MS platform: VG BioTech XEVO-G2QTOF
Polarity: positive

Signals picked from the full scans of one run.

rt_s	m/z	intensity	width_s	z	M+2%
287	647.125	4.7e2	3	-	-
287	113.962	2.9e2	1	-	-
287	184.988	3.2e2	1	-	-
287	199.988	3.5e2	3	-	-
288	112.018	5.2e2	2	-	-
288	236.168	2.8e2	2	-	-
288	128.948	2.7e2	2	-	-
288	171.994	3.5e2	1	-	-
288	154.991	3.3e2	4	-	-
289	112.016	3.5e2	1	-	-
289	158.006	4.3e2	1	-	-
290	647.125	4.7e2	1	-	-
290	113.964	2.7e2	3	-	-
290	130.965	5.4e2	1	-	-
290	158.003	4.3e2	1	-	-
291	236.166	3.6e2	1	-	-
291	199.989	3.0e2	2	-	-
292	236.170	3.4e2	1	-	-
292	182.986	4.9e2	2	-	-
292	207.067	3.4e2	2	-	-
292	171.149	2.7e2	2	-	-
292	191.141	3.0e2	1	-	-
292	209.152	3.1e2	1	-	-
292	191.145	5.3e2	2	1	-
292	112.018	5.4e2	1	-	-
293	158.003	4.4e2	3	-	-
293	128.954	3.2e2	2	-	-
293	207.066	3.7e2	1	-	-
294	647.131	3.5e2	2	-	-
294	171.992	3.5e2	2	-	-
294	575.178	2.8e2	1	-	-
294	199.987	3.2e2	2	-	-
295	199.991	3.0e2	1	-	-
295	159.968	2.7e2	1	-	-
295	154.989	2.7e2	1	-	-
295	171.991	2.8e2	1	-	-
295	665.289	2.7e2	1	-	-
295	236.168	3.7e2	1	-	-
295	182.983	3.5e2	2	-	-
295	649.287	3.4e2	2	-	-
296	141.959	5.0e2	1	-	-
296	794.345	3.5e2	1	-	-
296	207.065	5.5e2	3	-	-
296	112.022	3.4e2	1	-	-
296	647.126	2.8e2	1	-	-
296	810.329	2.8e2	1	-	-
296	747.325	5.7e2	1	-	-
296	794.327	3.6e2	2	-	-
297	191.143	4.3e2	1	-	-
297	202.123	3.1e2	1	-	-
297	158.003	3.8e2	3	-	-
297	182.986	3.7e2	4	-	-
297	199.987	3.2e2	1	-	-
297	317.051	3.0e2	1	-	-
297	112.018	6.3e2	1	-	-
297	209.152	5.9e2	1	-	-
298	191.146	6.3e2	1	-	-
298	457.206	4.5e2	1	-	-
298	171.149	3.1e2	3	-	-
298	159.965	2.7e2	1	-	-
298	130.964	4.2e2	1	-	-
298	209.156	4.8e2	2	-	-
298	154.991	3.2e2	3	-	-
298	209.152	5.1e2	1	-	-
298	207.139	3.8e2	1	-	-
298	457.218	3.2e2	1	-	-
298	236.171	3.8e2	1	-	-
298	457.199	2.7e2	1	1	-
298	199.992	3.0e2	1	-	-
299	457.208	3.9e2	2	-	-
299	128.952	3.9e2	1	-	-
299	209.156	4.0e2	1	-	-
299	176.973	2.8e2	3	-	-
299	159.965	3.5e2	1	-	-
300	182.985	4.4e2	2	-	-
300	191.140	3.4e2	1	-	-
300	236.167	2.9e2	1	-	-
300	171.994	3.4e2	1	-	-
302	647.126	2.8e2	1	-	-
302	199.985	3.1e2	1	-	-
302	141.958	5.0e2	1	-	-
302	207.160	5.9e2	3	-	-
302	495.163	4.4e2	1	-	-
303	113.964	4.3e2	1	-	-
303	133.101	4.5e2	2	-	-
303	421.185	3.9e2	2	-	-
303	457.198	3.3e2	1	-	-
303	207.157	6.0e2	1	-	-
303	209.152	3.3e2	1	-	-
303	154.987	2.7e2	2	-	-
303	130.007	2.7e2	1	-	-
304	154.991	4.3e2	3	-	-
304	279.091	2.8e2	1	-	-
304	141.959	5.5e2	2	-	-
304	128.951	4.2e2	1	-	-
305	159.965	3.0e2	1	-	-
305	112.022	3.5e2	0	-	-
305	207.159	2.8e2	1	-	-
305	182.986	4.7e2	6	-	-
305	169.978	4.0e2	2	-	-
306	207.139	4.5e2	2	-	-
306	199.989	3.8e2	2	-	-
306	225.150	6.0e2	3	-	-
306	323.265	2.7e2	2	-	-
307	341.272	2.8e2	1	-	-
307	325.276	2.7e2	3	-	-
307	171.994	3.2e2	3	-	-
308	113.964	2.7e2	2	-	-
309	141.961	2.9e2	1	-	-
309	171.151	4.6e2	4	-	-
309	128.951	3.4e2	3	-	-
309	199.986	2.9e2	2	-	-
310	130.008	2.9e2	1	-	-
310	175.119	2.8e2	2	-	-
310	169.979	2.7e2	1	-	-
310	325.120	2.8e2	1	-	-
311	355.114	2.7e2	1	-	-
311	159.963	3.4e2	1	-	-
311	154.992	3.1e2	1	-	-
311	279.095	3.3e2	1	-	-
311	110.521	3.0e2	2	-	-
311	158.000	2.7e2	1	-	-
312	171.147	3.5e2	2	-	-
312	191.143	4.0e2	1	-	-
312	137.987	2.7e2	2	-	-
313	141.959	4.2e2	3	1	-
313	175.145	3.2e2	1	-	-
313	184.983	2.9e2	1	-	-
313	113.963	2.9e2	2	-	-
314	171.149	3.2e2	1	-	-
314	158.005	3.1e2	1	-	-
314	191.142	3.4e2	2	-	-
314	141.957	5.3e2	2	-	-
315	158.002	4.8e2	1	-	-
315	128.951	3.2e2	2	-	-
315	159.966	2.8e2	2	-	-
315	171.993	3.3e2	2	-	-
316	171.991	3.0e2	1	-	-
316	159.961	2.9e2	1	-	-
316	199.988	4.2e2	3	-	-
316	137.990	2.8e2	1	-	-
317	336.105	3.8e2	1	-	-
317	543.206	3.9e2	3	-	-
317	169.980	3.0e2	1	-	-
317	182.985	4.5e2	6	-	-
318	503.327	2.8e2	1	-	-
318	237.117	3.1e2	1	-	-
318	451.075	4.7e2	2	-	-
318	171.992	3.8e2	2	-	-
318	138.129	3.7e2	1	-	-
319	138.128	5.3e2	2	-	-
319	169.978	3.1e2	1	-	-
319	532.037	2.8e2	1	-	-
319	202.127	4.5e2	2	-	-
319	252.110	3.3e2	2	-	-
320	159.966	3.1e2	2	-	-
320	182.987	3.4e2	2	-	-
320	110.519	3.8e2	2	-	-
321	137.990	2.6e2	1	-	-
321	169.976	3.6e2	4	-	-
321	182.984	4.7e2	3	-	-
321	158.002	4.7e2	3	-	-
321	191.143	3.4e2	2	-	-
322	154.991	4.0e2	2	-	-
322	141.961	4.1e2	1	-	-
322	141.957	4.8e2	0	-	-
322	323.256	3.7e2	1	-	-
322	171.992	3.1e2	1	-	-
323	113.963	3.0e2	1	-	-
323	113.964	3.3e2	1	-	-
324	113.961	2.9e2	1	-	-
324	279.095	2.6e2	3	-	-
325	176.971	3.5e2	1	-	-
325	159.966	2.9e2	1	-	-
325	191.142	3.4e2	1	-	-
326	323.263	2.9e2	1	-	-
326	199.986	4.0e2	2	-	-
326	182.982	3.0e2	2	-	-
326	209.155	4.2e2	3	-	-
326	128.953	2.7e2	1	-	-
326	161.094	4.2e2	1	-	-
326	158.001	3.4e2	1	-	-
327	199.988	4.1e2	1	-	-
327	335.056	3.2e2	2	-	-
327	395.041	2.8e2	1	-	-
327	189.090	5.7e2	1	-	-
327	163.111	4.7e2	2	-	-
327	189.095	3.0e2	1	-	-
327	130.967	6.5e2	2	-	-
327	184.982	2.8e2	1	-	-
327	171.148	4.0e2	1	-	-
327	366.039	3.7e2	1	-	-
327	128.954	3.2e2	1	-	-
327	154.993	3.0e2	2	-	-
328	163.113	3.7e2	2	-	-
328	112.017	6.3e2	6	-	-
328	133.104	3.5e2	1	-	-
328	335.061	2.7e2	1	-	-
328	169.978	3.5e2	3	-	-
328	421.184	5.2e2	2	1	-
328	133.100	4.4e2	1	-	-
328	130.008	2.9e2	0	-	-
328	154.989	4.8e2	2	-	-
328	192.149	3.2e2	2	-	-
328	207.102	3.0e2	3	-	-
329	133.101	3.2e2	2	-	-
329	128.950	5.4e2	8	-	-
329	581.163	5.7e2	2	-	-
329	596.119	5.3e2	2	1	-
329	526.198	4.8e2	2	-	-
329	182.986	4.7e2	1	-	-
329	199.990	3.0e2	1	-	-
329	171.996	2.7e2	2	-	-
329	192.143	3.7e2	0	-	-
330	199.987	4.3e2	2	-	-
330	581.152	2.7e2	1	-	-
330	560.233	2.9e2	1	-	-
331	544.215	3.0e2	1	-	-
331	130.970	3.6e2	1	-	-
331	112.020	3.3e2	1	-	-
331	186.983	2.9e2	0	-	-
331	130.008	3.4e2	1	-	-
332	130.964	4.9e2	2	-	-
332	156.966	2.9e2	1	-	-
333	158.006	2.8e2	1	-	-
333	113.963	3.3e2	4	-	-
333	169.978	3.1e2	1	-	-
333	184.983	3.0e2	1	-	-
333	137.987	2.7e2	1	-	-
334	199.990	3.5e2	1	-	-
334	171.991	3.0e2	2	-	-
334	559.202	6.0e2	2	-	-
334	225.149	3.3e2	2	-	-
334	128.951	4.8e2	1	-	-
334	171.151	3.4e2	1	-	-
335	199.986	3.1e2	1	-	-
336	158.003	3.9e2	4	-	-
336	184.988	2.8e2	3	-	-
336	182.984	4.6e2	1	-	-
336	154.990	4.1e2	4	-	-
337	156.967	2.8e2	4	-	-
338	182.986	5.6e2	3	-	-
338	113.964	3.5e2	2	-	-
338	137.988	2.8e2	1	-	-
338	111.521	2.9e2	1	-	-
339	113.962	2.9e2	1	-	-
339	130.971	2.8e2	1	-	-
339	159.964	3.8e2	1	-	-
339	171.991	3.7e2	2	-	-
339	184.986	3.4e2	1	-	-
340	199.988	4.9e2	2	-	-
340	146.062	3.8e2	1	-	-
340	163.112	2.8e2	1	-	-
340	179.107	3.6e2	2	-	-
341	191.143	5.6e2	1	-	-
341	128.952	4.3e2	1	-	-
341	137.988	2.8e2	3	-	-
341	663.263	4.7e2	1	1	-
342	199.988	4.2e2	2	-	-
342	647.269	2.8e2	3	-	-
342	154.993	3.3e2	1	-	-
343	171.993	3.6e2	1	-	-
343	113.963	4.0e2	2	-	-
344	158.003	4.6e2	3	-	-
344	111.521	3.4e2	1	-	-
344	182.985	4.5e2	4	-	-
344	171.991	2.7e2	2	-	-
345	169.976	3.8e2	1	-	-
346	181.122	3.5e2	2	-	-
346	111.521	2.8e2	1	-	-
346	171.149	3.0e2	2	-	-
346	113.964	4.0e2	1	-	-
347	137.986	3.2e2	1	-	-
347	171.992	4.1e2	2	-	-
347	184.985	3.8e2	2	-	-
347	141.959	5.9e2	3	1	-
347	159.963	3.9e2	2	-	-
348	137.988	2.7e2	2	-	-
348	199.987	3.9e2	1	-	-
348	130.010	2.7e2	1	-	-
348	154.990	3.9e2	1	-	-
348	156.966	3.1e2	1	-	-
349	169.977	3.9e2	5	-	-
349	199.991	2.8e2	1	-	-
349	113.963	3.4e2	2	-	-
349	182.985	5.5e2	5	-	-
350	130.007	3.2e2	1	-	-
350	154.989	3.1e2	1	-	-
350	171.994	3.5e2	1	-	-
351	128.951	4.7e2	3	-	-
351	199.989	4.4e2	1	-	-
351	130.007	3.0e2	0	-	-
351	141.960	5.5e2	1	-	-
352	137.991	2.7e2	0	-	-
352	182.988	5.2e2	1	-	-
352	171.990	2.9e2	1	-	-
352	184.985	2.9e2	1	-	-
352	113.964	3.7e2	1	-	-
352	169.979	3.7e2	1	-	-
352	182.984	5.1e2	4	-	-
353	154.990	3.9e2	3	1	-
354	158.005	3.9e2	4	-	-
354	110.520	3.4e2	1	-	-
354	171.149	3.2e2	2	-	-
354	184.985	2.8e2	1	-	-
355	128.951	4.0e2	3	-	-
355	171.992	4.1e2	1	-	-
355	158.002	3.2e2	2	-	-
355	111.522	2.7e2	1	-	-
356	159.964	3.3e2	4	-	-
356	182.985	5.9e2	2	-	-
356	199.988	4.3e2	5	-	-
357	154.991	3.7e2	5	-	-
357	141.957	3.6e2	2	-	-
357	156.966	2.8e2	1	-	-
357	159.969	2.7e2	1	-	-
357	154.990	4.6e2	3	-	-
357	184.986	3.4e2	3	-	-
358	169.977	3.4e2	2	-	-
358	113.963	3.6e2	2	-	-
358	182.991	2.8e2	1	-	-
358	169.978	5.2e2	1	-	-
358	171.991	3.7e2	1	-	-
358	110.522	3.3e2	1	-	-
359	176.975	2.9e2	1	-	-
359	184.986	3.3e2	2	-	-
359	171.149	2.9e2	3	-	-
359	159.964	3.0e2	1	-	-
360	171.993	4.7e2	1	-	-
360	199.985	3.6e2	1	-	-
361	171.149	3.0e2	1	-	-
361	184.986	3.4e2	1	-	-
362	199.987	4.4e2	1	-	-
363	156.966	3.3e2	1	-	-
363	128.954	2.9e2	1	-	-
363	184.984	3.7e2	2	-	-
364	158.004	4.4e2	2	-	-
364	199.985	3.7e2	2	-	-
365	137.988	3.9e2	1	-	-
365	171.152	3.1e2	2	-	-
365	169.977	3.7e2	2	-	-
365	171.149	3.2e2	4	-	-
366	159.967	3.4e2	0	-	-
366	184.985	2.8e2	1	-	-
366	199.991	3.2e2	2	-	-
367	184.989	2.9e2	0	-	-
367	154.987	2.8e2	1	1	-
367	159.965	3.5e2	5	-	-
368	113.964	3.1e2	3	-	-
368	154.990	4.2e2	3	-	-
369	184.986	4.4e2	2	-	-
369	176.971	3.4e2	2	-	-
370	171.993	3.5e2	3	-	-
370	141.959	5.2e2	4	-	-
372	199.990	5.3e2	1	-	-
372	158.003	4.8e2	1	-	-
372	163.042	3.7e2	1	-	-
372	159.966	3.6e2	1	-	-
372	163.039	4.7e2	2	-	-
373	113.963	3.2e2	1	-	-
373	184.171	2.8e2	3	-	-
373	137.989	4.3e2	1	-	-
374	171.990	2.8e2	1	-	-
374	159.964	3.9e2	2	-	-
374	163.041	2.7e2	1	-	-
374	171.151	3.3e2	3	-	-
374	182.987	4.8e2	1	-	-
374	158.004	3.9e2	1	-	-
375	137.988	3.7e2	1	-	-
375	154.989	3.6e2	1	-	-
375	113.963	3.0e2	1	-	-
375	141.960	4.0e2	1	-	-
375	199.989	4.0e2	4	-	-
375	184.988	3.6e2	1	-	-
375	130.009	3.4e2	1	-	-
375	171.151	2.8e2	1	-	-
376	158.001	4.1e2	5	-	-
376	110.520	3.4e2	2	-	-
376	226.178	4.4e2	1	-	-
376	111.520	4.3e2	1	-	-
376	199.985	3.5e2	1	-	-
377	226.182	5.8e2	2	-	-
377	154.992	4.2e2	1	-	-
377	169.978	3.7e2	2	-	-
378	158.005	4.2e2	1	-	-
378	159.967	3.1e2	2	-	-
378	169.981	2.8e2	1	-	-
378	141.959	4.8e2	4	-	-
378	199.988	4.0e2	2	1	-
378	182.985	5.3e2	6	-	-
378	154.989	3.3e2	2	-	-
378	171.151	3.3e2	1	-	-
379	154.991	4.8e2	1	-	-
379	184.988	3.1e2	2	-	-
380	169.980	2.7e2	1	-	-
380	111.524	3.6e2	1	-	-
380	171.993	4.1e2	3	-	-
381	158.003	5.5e2	1	-	-
381	184.985	3.3e2	1	-	-
381	139.986	3.1e2	1	-	-
